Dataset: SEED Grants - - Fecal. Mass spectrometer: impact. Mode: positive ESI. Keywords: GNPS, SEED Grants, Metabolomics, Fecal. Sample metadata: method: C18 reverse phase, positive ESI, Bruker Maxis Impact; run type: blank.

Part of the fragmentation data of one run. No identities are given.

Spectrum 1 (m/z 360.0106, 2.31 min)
(105.033, 56)
(163.075, 100)
(164.079, 9)
(215.022, 5)
(290.902, 6)
(299.909, 11)
(329.890, 6)
(338.911, 9)

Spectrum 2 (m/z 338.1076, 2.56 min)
(197.013, 35)
(215.023, 27)
(230.931, 15)
(258.932, 12)
(260.917, 14)
(269.920, 18)
(270.917, 13)
(276.910, 14)
(294.919, 99)
(296.917, 21)
(308.909, 23)
(312.929, 64)
(314.930, 16)
(317.931, 13)
(338.108, 100)

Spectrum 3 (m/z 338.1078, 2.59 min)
(160.991, 20)
(197.012, 24)
(215.023, 72)
(261.923, 17)
(276.909, 45)
(277.904, 16)
(290.891, 23)
(294.915, 70)
(299.901, 18)
(308.907, 35)
(312.927, 71)
(313.925, 24)
(314.924, 31)
(331.217, 18)
(338.107, 100)

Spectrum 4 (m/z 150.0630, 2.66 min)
(77.039, 16)
(78.999, 5)
(95.049, 21)
(99.002, 5)
(105.034, 100)
(106.037, 9)
(134.943, 7)
(142.983, 4)

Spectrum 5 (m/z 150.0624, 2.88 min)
(77.038, 37)
(95.049, 31)
(97.005, 5)
(99.000, 6)
(105.034, 100)
(106.035, 5)

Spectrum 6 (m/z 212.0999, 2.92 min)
(77.039, 12)
(84.959, 18)
(95.048, 7)
(102.971, 6)
(105.033, 100)
(106.037, 10)
(124.974, 8)
(133.980, 30)
(142.984, 50)
(149.059, 46)
(150.063, 11)
(170.962, 12)
(172.968, 9)
(174.986, 8)
(176.982, 7)
(179.967, 4)
(184.962, 4)
(199.042, 4)

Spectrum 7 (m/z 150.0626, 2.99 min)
(77.038, 17)
(95.049, 24)
(95.084, 5)
(105.033, 100)
(106.038, 8)

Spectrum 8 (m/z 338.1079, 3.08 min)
(105.033, 22)
(179.000, 36)
(197.011, 70)
(215.023, 48)
(276.903, 25)
(294.915, 100)
(295.919, 22)
(308.909, 39)
(312.928, 70)
(314.930, 24)
(338.111, 85)

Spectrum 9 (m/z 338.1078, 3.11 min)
(105.033, 19)
(160.993, 19)
(179.001, 28)
(197.012, 44)
(215.022, 63)
(267.055, 20)
(269.917, 20)
(270.915, 17)
(276.908, 29)
(285.062, 27)
(294.915, 100)
(308.907, 39)
(312.926, 61)
(317.934, 18)
(338.108, 73)

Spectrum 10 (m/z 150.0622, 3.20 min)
(77.037, 21)
(95.049, 37)
(105.034, 100)
(106.041, 7)
(128.986, 6)

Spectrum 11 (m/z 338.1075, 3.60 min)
(179.001, 23)
(197.011, 36)
(215.020, 34)
(276.915, 29)
(285.063, 17)
(290.900, 21)
(294.915, 100)
(296.915, 19)
(299.902, 27)
(308.909, 27)
(312.929, 59)
(338.107, 94)

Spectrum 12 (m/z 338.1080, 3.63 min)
(179.001, 23)
(197.012, 23)
(215.023, 47)
(258.901, 15)
(267.056, 13)
(269.919, 16)
(276.904, 29)
(290.896, 15)
(294.919, 100)
(299.906, 24)
(308.904, 27)
(310.914, 15)
(312.931, 51)
(331.219, 15)
(338.109, 73)

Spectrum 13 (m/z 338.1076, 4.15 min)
(179.003, 34)
(197.011, 29)
(215.021, 49)
(258.902, 18)
(269.917, 18)
(270.919, 20)
(276.905, 29)
(285.063, 23)
(294.917, 59)
(308.905, 24)
(312.928, 48)
(317.934, 21)
(338.108, 100)

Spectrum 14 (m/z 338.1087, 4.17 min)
(179.002, 18)
(197.012, 18)
(215.025, 32)
(233.077, 16)
(276.910, 31)
(276.950, 16)
(290.894, 17)
(294.914, 59)
(308.910, 28)
(312.928, 54)
(338.106, 100)

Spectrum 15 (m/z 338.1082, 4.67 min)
(197.010, 36)
(215.024, 35)
(269.922, 29)
(294.919, 57)
(295.921, 17)
(299.907, 22)
(308.909, 32)
(312.928, 42)
(338.107, 100)

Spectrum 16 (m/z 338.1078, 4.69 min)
(197.013, 27)
(215.022, 24)
(221.931, 20)
(285.064, 26)
(294.920, 69)
(312.931, 45)
(338.107, 100)

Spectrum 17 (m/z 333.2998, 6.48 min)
(105.033, 30)
(106.037, 4)
(149.060, 100)
(150.062, 12)

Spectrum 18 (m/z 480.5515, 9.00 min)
(226.249, 4)
(240.916, 7)
(300.884, 4)
(322.865, 4)
(480.551, 100)

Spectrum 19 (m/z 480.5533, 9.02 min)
(240.917, 8)
(242.287, 3)
(480.548, 100)

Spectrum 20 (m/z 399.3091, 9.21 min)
(129.989, 6)
(397.293, 5)
(399.308, 100)

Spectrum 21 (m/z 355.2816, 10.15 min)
(80.949, 10)
(90.977, 13)
(158.964, 6)
(184.890, 4)
(217.082, 6)
(355.282, 100)

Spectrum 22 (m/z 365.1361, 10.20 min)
(90.977, 100)
(158.964, 70)
(161.019, 7)
(184.889, 8)
(226.952, 24)
(243.096, 11)
(300.891, 4)
(365.135, 72)

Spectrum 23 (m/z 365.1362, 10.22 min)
(90.977, 100)
(158.964, 49)
(226.952, 23)
(243.097, 5)
(365.136, 73)

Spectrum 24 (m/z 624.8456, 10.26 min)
(158.964, 3)
(216.922, 4)
(226.952, 5)
(475.993, 2)
(477.989, 3)
(540.006, 11)
(558.020, 3)
(622.030, 100)
(623.030, 14)

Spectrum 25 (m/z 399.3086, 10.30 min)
(129.987, 14)
(135.005, 4)
(397.284, 3)
(399.310, 100)

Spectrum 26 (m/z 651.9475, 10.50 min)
(90.976, 2)
(135.000, 3)
(158.964, 6)
(216.922, 4)
(226.953, 18)
(242.929, 4)
(243.942, 5)
(330.884, 3)
(337.105, 100)
(338.107, 16)
(339.113, 4)
(651.949, 15)

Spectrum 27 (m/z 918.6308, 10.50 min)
(158.964, 8)
(226.950, 20)
(255.226, 4)
(265.960, 6)
(283.268, 4)
(918.626, 100)

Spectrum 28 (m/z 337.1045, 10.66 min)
(132.988, 5)
(134.999, 6)
(335.182, 11)
(337.104, 100)

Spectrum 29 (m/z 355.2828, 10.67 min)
(90.977, 24)
(149.019, 5)
(158.965, 11)
(217.083, 6)
(353.264, 4)
(355.282, 100)

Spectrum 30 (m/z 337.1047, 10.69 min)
(135.002, 19)
(335.184, 10)
(337.104, 100)

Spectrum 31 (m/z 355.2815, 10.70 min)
(80.947, 5)
(82.945, 5)
(90.977, 14)
(158.963, 8)
(217.084, 3)
(355.283, 100)

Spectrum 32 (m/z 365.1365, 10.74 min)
(90.976, 100)
(158.963, 71)
(161.019, 4)
(226.949, 20)
(243.096, 3)
(363.220, 5)
(365.137, 93)

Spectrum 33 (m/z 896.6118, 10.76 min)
(90.978, 4)
(129.985, 5)
(158.964, 7)
(216.923, 9)
(218.917, 4)
(226.951, 28)
(227.203, 4)
(255.233, 6)
(270.977, 4)
(283.264, 6)
(311.298, 4)
(352.896, 9)
(354.892, 3)
(362.923, 4)
(420.885, 10)
(430.911, 5)
(488.876, 4)
(556.849, 4)
(896.614, 100)

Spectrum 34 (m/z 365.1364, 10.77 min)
(90.977, 100)
(91.979, 3)
(105.033, 4)
(158.964, 55)
(226.952, 24)
(243.101, 3)
(365.136, 77)

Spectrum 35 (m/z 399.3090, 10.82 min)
(90.976, 4)
(129.987, 12)
(135.003, 2)
(197.975, 2)
(261.110, 3)
(265.967, 2)
(399.309, 100)

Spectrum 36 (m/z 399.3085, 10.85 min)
(90.978, 5)
(129.987, 15)
(134.998, 2)
(399.310, 100)

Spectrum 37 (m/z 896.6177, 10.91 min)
(158.965, 8)
(216.919, 9)
(226.951, 30)
(227.202, 4)
(255.236, 5)
(270.977, 4)
(352.898, 9)
(362.926, 11)
(420.887, 8)
(422.880, 6)
(430.913, 6)
(491.936, 4)
(896.615, 100)

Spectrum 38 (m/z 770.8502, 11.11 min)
(90.979, 2)
(158.963, 22)
(216.921, 2)
(226.952, 100)
(227.954, 6)
(265.962, 8)
(270.975, 2)
(294.936, 5)
(362.925, 21)
(363.928, 2)
(430.912, 13)
(756.316, 2)
(756.706, 2)
(767.529, 5)
(767.729, 3)
(768.025, 3)
(768.276, 4)
(768.526, 3)
(768.696, 2)
(768.971, 2)

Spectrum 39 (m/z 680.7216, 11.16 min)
(135.003, 6)
(158.965, 4)
(159.966, 3)
(197.975, 4)
(216.921, 4)
(226.952, 13)
(270.978, 12)
(284.905, 3)
(337.106, 44)
(338.105, 12)
(365.079, 4)
(365.136, 100)
(366.139, 21)
(367.140, 4)
(677.461, 3)
(680.717, 45)

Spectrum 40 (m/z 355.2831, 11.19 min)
(80.948, 6)
(90.976, 12)
(216.923, 5)
(353.217, 4)
(355.282, 100)

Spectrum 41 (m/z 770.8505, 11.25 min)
(90.976, 4)
(158.964, 13)
(216.927, 2)
(226.951, 100)
(227.956, 5)
(265.965, 6)
(294.938, 9)
(296.997, 2)
(362.927, 21)
(363.935, 2)
(430.913, 9)
(498.886, 3)
(756.510, 2)
(759.724, 3)
(768.026, 4)
(768.130, 2)
(768.456, 2)
(768.544, 3)
(768.774, 4)

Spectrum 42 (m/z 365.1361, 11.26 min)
(90.976, 100)
(105.034, 6)
(129.987, 4)
(158.964, 64)
(161.018, 5)
(226.952, 28)
(243.099, 6)
(363.206, 7)
(365.136, 91)

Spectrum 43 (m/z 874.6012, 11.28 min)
(158.964, 9)
(226.950, 57)
(227.206, 5)
(255.233, 5)
(265.963, 20)
(270.981, 4)
(294.936, 6)
(311.300, 5)
(362.927, 17)
(401.937, 10)
(430.913, 8)
(469.930, 6)
(874.599, 100)

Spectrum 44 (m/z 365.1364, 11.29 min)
(90.976, 99)
(158.963, 56)
(161.023, 5)
(226.951, 20)
(243.099, 6)
(365.137, 100)

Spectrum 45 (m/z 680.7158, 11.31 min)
(90.975, 3)
(135.003, 9)
(158.963, 8)
(216.925, 5)
(226.951, 12)
(243.098, 2)
(270.977, 14)
(337.105, 46)
(338.108, 16)
(365.087, 6)
(365.136, 100)
(366.141, 19)
(367.140, 4)
(607.398, 3)
(680.716, 49)

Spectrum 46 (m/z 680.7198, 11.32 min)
(135.003, 11)
(158.965, 5)
(217.085, 3)
(226.953, 10)
(270.978, 11)
(337.106, 51)
(338.109, 9)
(365.136, 100)
(366.140, 24)
(367.144, 3)
(495.269, 5)
(551.334, 3)
(607.394, 5)
(608.409, 3)
(663.448, 6)
(680.716, 50)

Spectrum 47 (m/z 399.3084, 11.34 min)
(85.997, 3)
(90.976, 4)
(129.987, 12)
(300.146, 2)
(397.295, 4)
(399.308, 100)

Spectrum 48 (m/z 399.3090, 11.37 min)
(85.999, 3)
(90.977, 4)
(129.988, 17)
(158.964, 3)
(261.112, 3)
(397.293, 4)
(399.309, 100)

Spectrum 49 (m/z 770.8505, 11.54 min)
(90.977, 4)
(158.964, 19)
(226.951, 100)
(227.954, 2)
(265.964, 3)
(294.940, 7)
(362.927, 19)
(430.912, 9)
(767.791, 3)
(768.273, 2)
(768.438, 2)

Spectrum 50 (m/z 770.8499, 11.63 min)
(90.976, 4)
(129.987, 3)
(158.965, 21)
(226.952, 100)
(227.955, 5)
(265.964, 7)
(294.939, 8)
(362.927, 25)
(430.914, 13)
(431.924, 3)
(498.904, 3)
(753.777, 2)
(756.520, 3)
(767.479, 2)
(767.780, 4)
(768.024, 2)
(768.289, 2)
(768.336, 3)

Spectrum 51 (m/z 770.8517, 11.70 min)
(90.978, 4)
(158.965, 18)
(226.952, 100)
(227.955, 4)
(265.958, 4)
(294.940, 5)
(362.928, 22)
(430.914, 17)
(498.906, 2)
(747.178, 2)
(756.514, 3)
(767.791, 2)
(768.043, 2)
(768.291, 5)

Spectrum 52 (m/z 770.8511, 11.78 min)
(90.975, 4)
(129.988, 3)
(158.963, 12)
(226.951, 100)
(227.954, 3)
(265.963, 5)
(294.939, 5)
(362.925, 17)
(430.916, 10)
(756.518, 2)

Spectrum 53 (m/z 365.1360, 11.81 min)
(90.976, 75)
(105.031, 2)
(158.964, 54)
(161.018, 4)
(226.951, 19)
(243.101, 6)
(365.136, 100)

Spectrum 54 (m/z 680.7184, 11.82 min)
(135.001, 9)
(158.964, 2)
(226.951, 7)
(270.977, 9)
(337.104, 45)
(338.108, 10)
(365.135, 100)
(366.139, 17)
(367.146, 4)
(666.446, 6)
(680.720, 47)

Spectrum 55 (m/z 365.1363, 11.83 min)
(90.976, 93)
(158.964, 54)
(161.018, 7)
(226.950, 22)
(243.099, 7)
(363.211, 3)
(365.136, 100)

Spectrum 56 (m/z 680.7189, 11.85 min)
(135.004, 7)
(158.962, 3)
(216.921, 5)
(226.952, 16)
(243.095, 2)
(270.976, 14)
(337.105, 51)
(338.110, 7)
(362.935, 2)
(365.083, 3)
(365.136, 100)
(366.141, 20)
(665.939, 4)
(666.214, 4)
(680.721, 49)

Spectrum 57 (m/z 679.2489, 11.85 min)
(90.978, 5)
(129.988, 4)
(135.003, 9)
(158.964, 8)
(200.954, 5)
(226.951, 16)
(265.959, 5)
(270.977, 11)
(337.105, 42)
(338.103, 8)
(365.136, 100)
(366.140, 22)
(367.144, 3)
(666.702, 3)
(677.447, 3)
(677.507, 3)
(677.658, 3)

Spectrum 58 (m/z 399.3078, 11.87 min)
(85.997, 3)
(90.978, 3)
(129.987, 20)
(197.973, 2)
(265.964, 2)
(397.325, 2)
(399.309, 100)

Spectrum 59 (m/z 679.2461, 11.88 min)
(135.003, 8)
(158.964, 11)
(200.952, 4)
(226.950, 16)
(265.964, 6)
(270.977, 7)
(337.106, 41)
(338.109, 13)
(365.067, 4)
(365.136, 100)
(366.138, 22)
(367.142, 3)
(665.947, 3)
(666.450, 4)
(676.598, 3)
(677.449, 3)
(677.497, 5)

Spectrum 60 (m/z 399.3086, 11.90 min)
(90.976, 3)
(129.987, 21)
(226.948, 3)
(399.308, 100)

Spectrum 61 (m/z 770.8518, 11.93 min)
(90.976, 4)
(158.963, 17)
(226.952, 100)
(227.956, 5)
(265.961, 5)
(294.940, 6)
(362.926, 22)
(363.938, 4)
(430.914, 12)
(498.902, 2)
(753.261, 2)
(768.126, 2)

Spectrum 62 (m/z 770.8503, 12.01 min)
(90.977, 3)
(158.965, 18)
(226.906, 3)
(226.951, 100)
(227.956, 3)
(243.941, 2)
(265.962, 5)
(294.941, 5)
(296.995, 3)
(362.925, 26)
(430.915, 15)
(498.905, 4)
(634.871, 2)
(753.282, 3)
(753.525, 2)
(753.769, 2)
(767.518, 2)
(767.933, 2)
(768.032, 2)
(768.444, 3)
(768.948, 3)

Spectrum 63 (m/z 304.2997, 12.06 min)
(80.050, 13)
(304.301, 100)

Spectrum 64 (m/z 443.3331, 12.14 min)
(90.976, 5)
(107.966, 7)
(158.963, 15)
(443.336, 100)

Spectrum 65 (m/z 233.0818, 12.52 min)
(84.959, 66)
(105.036, 57)
(152.964, 26)
(158.930, 69)
(168.928, 55)
(170.967, 32)
(176.940, 64)
(185.043, 24)
(185.926, 22)
(186.941, 38)
(191.946, 29)
(194.950, 71)
(197.015, 64)
(198.933, 66)
(203.943, 45)
(204.947, 50)
(208.939, 33)
(215.025, 80)
(216.944, 100)
(226.968, 53)
(233.082, 32)
